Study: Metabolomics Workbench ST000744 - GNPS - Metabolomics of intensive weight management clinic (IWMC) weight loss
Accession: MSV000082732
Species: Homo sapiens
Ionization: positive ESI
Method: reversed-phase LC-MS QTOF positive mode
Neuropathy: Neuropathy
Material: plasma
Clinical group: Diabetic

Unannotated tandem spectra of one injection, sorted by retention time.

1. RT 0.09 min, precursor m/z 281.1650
**over 33%** 151.028, 150.026, 149.023
**8 to 33%** 281.166, 207.091, 206.090
**up to 8%** 205.087, 122.034, 121.029

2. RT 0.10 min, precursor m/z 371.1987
**over 33%** 371.201, 59.062
**8 to 33%** 268.976, 147.066, 129.053, 101.059
**up to 8%** 354.369, 354.352, 309.023, 290.211, 268.267, 259.210, 259.184, 246.953, 241.180, 166.948, 165.089, 111.043

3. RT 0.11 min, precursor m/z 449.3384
**over 33%** 449.340, 59.063
**up to 8%** 405.018, 389.187, 342.945, 256.956, 238.946, 88.112

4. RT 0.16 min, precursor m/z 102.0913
**over 33%** 102.088, 60.045
**8 to 33%** 60.081

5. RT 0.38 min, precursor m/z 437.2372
**over 33%** 296.877, 294.874, 278.899, 272.830, 114.892
**8 to 33%** 377.094, 377.054, 354.971, 354.883, 339.012, 276.903, 256.987, 222.990, 191.008, 138.938, 136.939, 116.891, 112.896

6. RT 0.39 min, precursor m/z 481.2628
**over 33%** 316.922, 300.948, 218.943, 136.940
**8 to 33%** 398.924, 382.951, 234.918
**up to 8%** 284.973, 202.969

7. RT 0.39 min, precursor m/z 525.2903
**over 33%** 442.909, 278.900, 262.926, 114.893
**8 to 33%** 426.938, 426.764, 360.955, 360.906, 300.947, 294.875, 292.877, 284.974, 276.904, 270.830, 268.833, 218.943, 136.940, 112.896

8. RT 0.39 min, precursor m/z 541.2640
**over 33%** 541.264
**8 to 33%** 294.872, 278.899, 114.893
**up to 8%** 458.881, 442.909, 376.975, 376.937, 376.877, 360.906, 300.948, 292.877, 284.976, 276.903, 218.944, 138.936, 136.940, 112.896

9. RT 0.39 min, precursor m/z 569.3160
**over 33%** 471.023, 307.014
**8 to 33%** 487.001, 389.015, 292.876
**up to 8%** 486.974, 404.990, 389.038, 316.924, 310.852, 308.021, 294.873, 291.038, 218.947, 208.015, 136.939, 114.893, 112.895

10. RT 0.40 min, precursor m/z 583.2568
**over 33%** 583.260
**8 to 33%** 297.122
**up to 8%** 484.922, 482.932, 400.925, 320.918, 318.921, 316.917, 302.946, 299.137, 292.877, 276.901, 234.916, 220.940, 218.945, 138.936, 136.939, 112.896

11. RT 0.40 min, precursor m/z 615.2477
**over 33%** 615.254
**8 to 33%** 597.249, 555.069, 516.868, 416.899, 334.892, 318.922, 316.918, 315.139, 294.871, 292.876, 270.827, 236.914, 234.915, 218.943, 136.940, 114.891, 112.896

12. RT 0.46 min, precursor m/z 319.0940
**over 33%** 319.099
**8 to 33%** 220.942, 138.938, 136.940
**up to 8%** 274.910, 258.982, 236.916, 234.920, 220.904, 218.944, 176.877, 94.930

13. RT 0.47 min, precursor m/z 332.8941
**over 33%** 332.894, 234.918, 136.940

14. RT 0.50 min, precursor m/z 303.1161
**over 33%** 220.942, 138.938, 136.940
**8 to 33%** 268.195, 258.937, 218.941, 204.925, 160.906, 122.923, 94.930
**up to 8%** 286.122, 234.913, 221.032, 204.971, 202.966, 189.164, 180.101, 112.897

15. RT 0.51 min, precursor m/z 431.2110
**over 33%** 332.895, 297.134, 234.917, 136.940, 133.066
**8 to 33%** 414.234, 413.230, 371.002, 349.162, 349.101, 344.190, 333.135, 279.123, 235.047, 168.949, 135.079, 119.087, 88.112

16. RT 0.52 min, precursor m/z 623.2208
**over 33%** 425.139, 337.093, 325.095
**8 to 33%** 540.930, 427.138, 376.940, 220.176, 219.173
**up to 8%** 621.240, 606.363, 578.944, 563.249, 540.955, 524.971, 458.944, 409.162, 387.180, 209.202

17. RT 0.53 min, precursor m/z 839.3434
**over 33%** 453.168, 425.137
**8 to 33%** 839.345

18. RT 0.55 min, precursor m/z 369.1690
**over 33%** 369.170
**up to 8%** 352.247, 351.181, 325.015, 307.005, 295.155, 287.128, 286.979, 286.963, 279.009, 270.829, 237.031, 218.947, 157.103, 136.934, 114.894, 112.896, 105.069

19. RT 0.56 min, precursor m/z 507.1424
**over 33%** 425.138
**8 to 33%** 507.140
**up to 8%** 409.161

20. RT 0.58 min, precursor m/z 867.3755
**over 33%** 453.168
**8 to 33%** 867.375, 454.884
**up to 8%** 454.396, 454.058, 451.730

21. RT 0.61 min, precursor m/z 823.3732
**over 33%** 823.371, 437.195, 409.161
**8 to 33%** 453.168

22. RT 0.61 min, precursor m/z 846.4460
**over 33%** 432.239, 415.212
**8 to 33%** 846.445, 281.139, 119.085
**up to 8%** 397.202, 295.118, 135.079

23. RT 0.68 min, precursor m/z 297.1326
**over 33%** 297.136, 150.027, 149.023, 133.065
**8 to 33%** 280.165, 279.230, 279.125, 206.090, 205.085, 105.070
**up to 8%** 233.200, 121.029

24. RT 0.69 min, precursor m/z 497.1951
**over 33%** 437.196
**8 to 33%** 363.132, 229.055
**up to 8%** 439.206, 438.205, 155.020

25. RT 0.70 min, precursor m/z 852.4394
**over 33%** 438.200, 437.196

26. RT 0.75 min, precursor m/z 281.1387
**over 33%** 281.141, 135.081, 133.064, 107.086
**8 to 33%** 151.028, 150.026, 147.066, 129.055, 91.054, 69.035
**up to 8%** 149.023, 119.086, 111.045, 105.070, 91.040, 85.029, 83.050, 57.035

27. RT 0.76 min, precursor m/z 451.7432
**over 33%** 443.273, 434.887, 434.341, 433.335, 416.322, 338.134, 337.115
**8 to 33%** 435.351, 435.329, 415.341, 410.172, 405.336, 399.286, 398.317, 387.333, 387.315, 338.115, 133.088

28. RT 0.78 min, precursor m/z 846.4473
**over 33%** 415.212
**8 to 33%** 846.448, 432.239, 119.085
**up to 8%** 281.139, 135.080

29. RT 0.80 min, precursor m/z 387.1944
**over 33%** 387.195, 370.187, 331.132
**8 to 33%** 314.124, 175.014
**up to 8%** 327.077, 313.121, 275.070, 231.079, 227.046, 105.068, 83.050

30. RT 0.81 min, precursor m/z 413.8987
**over 33%** 397.202, 119.085, 115.075
**8 to 33%** 263.128, 135.080, 133.063, 116.078
**up to 8%** 247.135, 207.102, 199.109, 159.115, 129.053, 107.085
